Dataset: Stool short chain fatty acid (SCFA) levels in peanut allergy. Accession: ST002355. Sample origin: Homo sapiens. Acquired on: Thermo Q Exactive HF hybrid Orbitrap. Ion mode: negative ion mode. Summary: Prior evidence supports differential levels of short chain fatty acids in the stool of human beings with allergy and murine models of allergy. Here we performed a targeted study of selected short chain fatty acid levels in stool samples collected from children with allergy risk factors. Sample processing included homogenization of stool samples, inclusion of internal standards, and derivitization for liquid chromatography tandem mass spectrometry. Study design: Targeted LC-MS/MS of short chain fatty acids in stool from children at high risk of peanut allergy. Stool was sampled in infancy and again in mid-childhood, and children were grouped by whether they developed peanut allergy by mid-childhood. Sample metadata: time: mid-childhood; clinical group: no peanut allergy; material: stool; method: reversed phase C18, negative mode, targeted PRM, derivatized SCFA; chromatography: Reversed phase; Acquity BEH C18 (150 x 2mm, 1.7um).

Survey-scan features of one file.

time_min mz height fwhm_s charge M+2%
8.56 266.080 4.4e4 9 - -
8.56 302.137 4.2e4 8 - -
8.56 326.101 4.1e4 9 - -
8.56 231.063 4.1e4 3 - -
8.56 348.133 4.0e4 9 - -
8.56 198.067 4.0e4 3 - -
8.56 281.090 4.0e4 5 - -
8.56 364.128 3.9e4 6 - -
8.56 167.035 3.8e4 6 - -
8.56 298.142 3.8e4 5 - -
8.56 200.082 3.7e4 2 - -
8.56 170.035 3.6e4 6 - -
8.56 238.110 3.6e4 3 - -
8.56 324.133 3.6e4 6 - -
8.56 347.138 3.4e4 6 - -
8.56 362.149 3.4e4 4 - -
8.56 273.074 3.4e4 5 - -
8.56 229.109 3.2e4 12 - -
8.56 345.132 3.1e4 7 - -
8.57 258.916 3.6e4 6 - -
8.58 251.069 4.4e4 1 - -
8.58 417.117 3.6e4 3 - -
8.59 174.030 3.9e4 1 - -
8.59 325.184 3.1e4 4 - -
8.59 195.977 2.9e4 5 - -
8.59 212.834 2.4e4 3 - -
8.60 225.055 3.0e4 4 - -
8.60 232.915 2.5e4 3 - -
8.60 239.903 2.4e4 3 - -
8.61 347.108 4.5e4 3 - -
8.61 281.950 3.5e4 6 - -
8.61 308.998 3.2e4 3 - -
8.61 236.929 3.1e4 4 - -
8.62 368.087 4.6e4 3 - -
8.62 178.948 2.9e4 4 - -
8.63 311.101 3.8e4 11 - -
8.64 186.043 2.6e4 2 - -
8.65 156.031 3.8e4 9 - -
8.65 255.110 3.8e4 18 - -
8.65 352.128 4.2e4 2 - -
8.65 290.101 3.9e4 14 - -
8.65 332.112 3.5e4 5 - -
8.65 212.983 3.5e4 7 - -
8.66 189.061 4.1e4 7 - -
8.66 381.143 4.0e4 6 - -
8.66 257.089 3.6e4 2 - -
8.66 198.067 3.5e4 2 - -
8.66 295.131 3.4e4 4 - -
8.66 281.079 3.6e4 2 - -
8.67 346.127 4.7e4 28 - -
8.67 251.090 3.8e4 3 - -
8.67 334.127 3.6e4 4 - -
8.67 356.148 4.5e4 8 - -
8.67 357.143 4.4e4 14 - -
8.67 290.116 4.0e4 11 - -
8.67 209.085 4.3e4 2 - -
8.67 166.923 3.7e4 5 - -
8.68 303.914 4.3e4 11 - -
8.69 254.069 4.4e4 13 - -
8.70 300.110 4.7e4 9 - -
8.70 324.133 4.5e4 7 - -
8.70 298.142 4.4e4 20 - -
8.70 350.148 4.2e4 7 - -
8.70 229.109 3.7e4 6 - -
8.70 259.131 4.7e4 13 - -
8.70 172.072 4.6e4 31 - -
8.70 345.132 4.4e4 5 - -
8.70 308.100 4.1e4 3 - -
8.70 329.112 4.1e4 2 - -
8.70 202.082 4.1e4 7 - -
8.70 322.142 4.1e4 9 - -
8.70 234.088 4.0e4 4 - -
8.70 156.031 3.8e4 5 - -
8.70 299.101 3.6e4 3 - -
8.70 239.115 3.5e4 3 - -
8.71 321.132 3.6e4 7 - -
8.71 156.049 3.3e4 4 - -
8.71 238.110 3.3e4 3 - -
8.72 163.025 4.3e4 9 - -
8.72 281.127 4.1e4 5 - -
8.72 262.085 4.0e4 10 - -
8.72 227.057 4.0e4 6 - -
8.72 156.077 3.8e4 20 - -
8.72 175.051 3.5e4 4 - -
8.72 205.092 3.5e4 4 - -
8.72 212.983 3.3e4 3 - -
8.72 188.023 4.7e4 25 - -
8.72 251.069 4.6e4 4 - -
8.72 251.090 3.6e4 3 - -
8.74 188.067 4.2e4 9 - -
8.74 311.101 4.0e4 9 - -
8.74 185.066 3.7e4 7 - -
8.74 282.084 3.3e4 3 - -
8.74 171.040 3.0e4 3 - -
8.75 233.984 4.8e4 14 - -
8.75 221.087 3.6e4 4 - -
8.75 337.153 3.6e4 3 - -
8.76 173.925 3.6e4 6 - -
8.76 350.148 3.2e4 2 - -
8.76 356.148 3.0e4 3 - -
8.77 151.025 3.8e4 12 - -
8.77 161.065 3.5e4 3 - -
8.79 279.121 4.9e4 12 - -
8.79 332.111 4.6e4 8 - -
8.79 180.088 4.1e4 8 - -
8.79 261.074 4.1e4 6 - -
8.79 219.071 3.5e4 3 - -
8.80 231.063 4.8e4 5 - -
8.81 362.148 4.1e4 11 - -
8.81 186.044 3.4e4 4 - -
8.82 211.039 4.3e4 7 - -
8.82 273.074 4.1e4 2 - -
8.82 229.092 3.6e4 4 - -
8.82 308.100 3.4e4 6 - -
8.82 234.088 3.2e4 3 - -
8.83 345.132 4.3e4 3 - -
8.83 213.063 4.1e4 17 - -
8.83 381.143 4.1e4 3 - -
8.83 185.067 3.8e4 3 - -
8.83 241.050 4.8e4 10 - -
8.83 344.111 4.6e4 10 - -
8.83 356.148 4.5e4 2 - -
8.83 200.082 4.5e4 14 - -
8.83 163.098 4.2e4 5 - -
8.83 378.143 4.1e4 3 - -
8.83 185.058 3.9e4 1 - -
8.83 302.126 3.8e4 9 - -
8.83 202.082 3.7e4 5 - -
8.83 281.127 3.7e4 6 - -
8.83 352.128 3.7e4 2 - -
8.83 319.106 3.2e4 8 - -
8.84 170.035 4.1e4 16 - -
8.84 251.090 3.7e4 4 - -
8.84 199.083 3.6e4 3 - -
8.84 290.101 3.9e4 8 - -
8.85 189.061 4.2e4 2 - -
8.85 347.138 3.6e4 11 - -
8.85 360.143 2.9e4 2 - -
8.85 348.133 4.8e4 11 - -
8.85 344.148 4.5e4 7 - -
8.85 231.063 4.4e4 3 - -
8.87 221.087 3.4e4 3 - -
8.87 194.924 3.9e4 3 - -
8.88 156.031 4.5e4 13 - -
8.88 296.100 3.4e4 3 - -
8.89 164.956 3.9e4 2 - -
8.90 280.132 3.8e4 4 - -
8.90 230.078 3.7e4 3 - -
8.91 308.100 3.4e4 4 - -
8.91 233.931 3.9e4 7 - -
8.91 180.088 3.7e4 5 - -
8.92 255.110 4.9e4 10 - -
8.92 200.082 4.8e4 10 - -
8.92 251.069 4.8e4 11 - -
8.92 337.153 4.8e4 9 - -
8.92 332.111 4.5e4 8 - -
8.92 231.063 4.5e4 7 - -
8.92 315.132 4.4e4 3 - -
8.92 349.117 4.3e4 3 - -
8.92 318.121 4.3e4 30 - -
8.92 345.132 4.2e4 3 - -
8.92 295.131 4.1e4 8 - -
8.92 322.142 3.9e4 5 - -
8.92 168.056 3.9e4 3 - -
8.92 372.143 4.8e4 3 - -
8.92 326.101 4.6e4 15 - -
8.92 299.101 4.3e4 17 - -
8.92 175.959 4.1e4 5 - -
8.94 362.149 4.8e4 9 - -
8.95 188.067 4.6e4 11 - -
8.95 227.057 4.6e4 9 - -
8.95 292.132 3.7e4 4 - -
8.96 205.966 4.2e4 34 - -
8.96 285.909 3.3e4 4 - -
8.96 216.077 4.8e4 19 - -
8.96 266.080 4.8e4 16 - -
8.96 170.035 4.4e4 3 - -
8.96 199.039 4.3e4 10 - -
8.96 213.063 4.3e4 4 - -
8.96 188.023 4.1e4 3 - -
8.96 175.051 4.1e4 9 - -
8.96 281.090 3.8e4 4 - -
8.97 244.103 4.2e4 6 - -
8.98 175.959 4.0e4 7 - -
8.98 251.069 3.8e4 2 - -
8.98 180.088 3.8e4 7 - -
8.98 345.132 3.5e4 3 - -
8.99 164.956 4.9e4 4 - -
9.00 233.984 4.6e4 3 - -
9.00 241.050 3.6e4 3 - -
9.01 301.142 4.7e4 4 - -
9.01 352.128 4.5e4 3 - -
9.01 319.106 4.5e4 3 - -
9.01 350.148 4.4e4 14 - -
9.01 344.148 4.1e4 7 - -
9.01 174.086 3.8e4 4 - -
9.02 229.109 4.4e4 8 - -
9.03 308.100 4.8e4 5 - -
9.03 170.035 4.4e4 3 - -
9.03 185.066 3.7e4 4 - -
9.03 184.915 3.9e4 4 - -
9.03 276.074 3.7e4 3 - -
9.04 188.023 4.6e4 4 - -
9.04 262.085 4.5e4 5 - -
9.04 337.153 4.4e4 4 - -
9.04 229.120 4.1e4 5 - -
9.04 239.115 3.9e4 6 - -
9.05 378.144 4.7e4 4 - -
9.05 211.039 4.6e4 28 - -
9.05 172.072 4.5e4 12 - -
9.05 302.126 3.8e4 4 - -
9.06 171.040 3.6e4 3 - -
9.06 247.001 3.5e4 3 - -
9.07 310.931 4.0e4 3 - -
9.09 281.127 4.8e4 7 - -
9.09 160.087 3.3e4 3 - -
9.10 230.078 4.4e4 10 - -
9.11 265.121 4.7e4 4 - -
9.11 279.121 4.7e4 12 - -
9.11 308.100 4.6e4 8 - -
9.11 344.111 4.5e4 18 - -
9.11 285.122 4.1e4 3 - -
9.11 194.924 3.7e4 11 - -
9.11 274.131 3.6e4 2 - -
9.11 199.083 4.8e4 15 - -
9.11 295.131 4.5e4 12 - -
9.11 244.103 4.4e4 4 - -
9.12 329.137 4.8e4 16 - -
9.12 175.051 4.8e4 10 - -
9.12 324.133 4.7e4 12 - -
9.12 302.126 4.6e4 3 - -
9.12 201.097 4.4e4 4 - -
9.12 301.142 4.2e4 4 - -
9.13 189.061 4.9e4 18 - -
9.13 341.112 4.7e4 8 - -
9.13 362.149 4.6e4 3 - -
9.13 349.117 4.6e4 7 - -
9.13 221.087 4.6e4 9 - -
9.13 176.022 4.5e4 57 - -
9.13 343.116 4.3e4 4 - -
9.15 184.915 4.8e4 7 - -
9.15 381.143 3.4e4 2 - -
9.17 266.080 4.7e4 6 - -
9.17 205.966 4.6e4 10 - -
9.17 171.040 3.5e4 2 - -
9.17 310.931 4.2e4 5 - -
9.17 285.909 3.2e4 3 - -
9.17 178.977 2.9e4 3 - -
9.17 231.063 4.4e4 2 - -
9.18 225.897 4.1e4 4 - -
9.19 240.074 4.4e4 2 - -
9.19 247.001 3.4e4 4 - -
9.20 225.107 3.7e4 4 - -
9.21 299.101 4.9e4 6 - -
9.21 209.083 4.8e4 13 - -
9.21 265.121 4.2e4 4 - -
9.21 332.112 4.2e4 4 - -
9.22 360.143 4.9e4 5 - -
9.22 202.081 4.4e4 6 - -
9.22 320.137 4.2e4 3 - -
9.23 171.040 4.0e4 4 - -
9.25 263.115 4.4e4 3 - -
9.26 231.063 4.2e4 2 - -
9.26 229.120 4.0e4 4 - -
9.27 262.085 4.6e4 6 - -
9.27 349.153 4.3e4 4 - -
9.27 281.090 4.7e4 9 - -
9.28 352.128 4.6e4 10 - -
9.31 200.082 4.8e4 5 - -
9.31 291.085 4.3e4 3 - -
9.32 392.159 4.0e4 5 - -
9.32 302.126 4.7e4 4 - -
9.32 213.063 4.3e4 16 - -
9.33 202.081 4.4e4 7 - -
9.35 188.023 4.1e4 2 - -
9.39 156.077 4.6e4 2 - -
9.40 274.131 4.5e4 3 - -
9.41 396.154 4.6e4 4 - -
9.43 233.985 4.7e4 3 - -
9.49 285.122 4.9e4 4 - -
9.52 344.112 4.5e4 2 - -
9.53 213.063 4.8e4 4 - -
9.53 340.128 4.6e4 2 - -
9.54 244.103 4.7e4 4 - -
9.60 202.039 4.8e4 8 - -
9.62 349.153 4.9e4 5 - -
9.66 340.153 4.7e4 9 - -
9.73 161.011 4.8e4 4 - -
9.73 261.090 4.3e4 3 - -
9.74 154.025 4.9e4 6 - -
9.75 263.115 4.7e4 3 - -
9.75 185.066 4.6e4 7 - -
9.79 323.101 4.8e4 5 - -
9.80 383.159 4.8e4 3 - -
9.80 263.126 4.4e4 4 - -
9.84 230.079 4.5e4 6 - -
9.88 323.101 4.3e4 2 - -
9.89 203.105 4.6e4 7 - -
9.91 380.159 4.8e4 3 - -
9.91 233.155 4.6e4 2 - -
10.00 159.978 4.6e4 7 - -
10.02 352.117 4.8e4 4 - -
10.03 303.111 4.9e4 9 - -
10.08 230.087 4.9e4 3 - -
10.43 211.039 4.0e4 4 - -
10.49 332.112 4.9e4 3 - -
10.72 183.077 4.8e4 4 - -
10.72 196.083 4.8e4 4 - -
10.96 248.960 4.8e4 3 - -
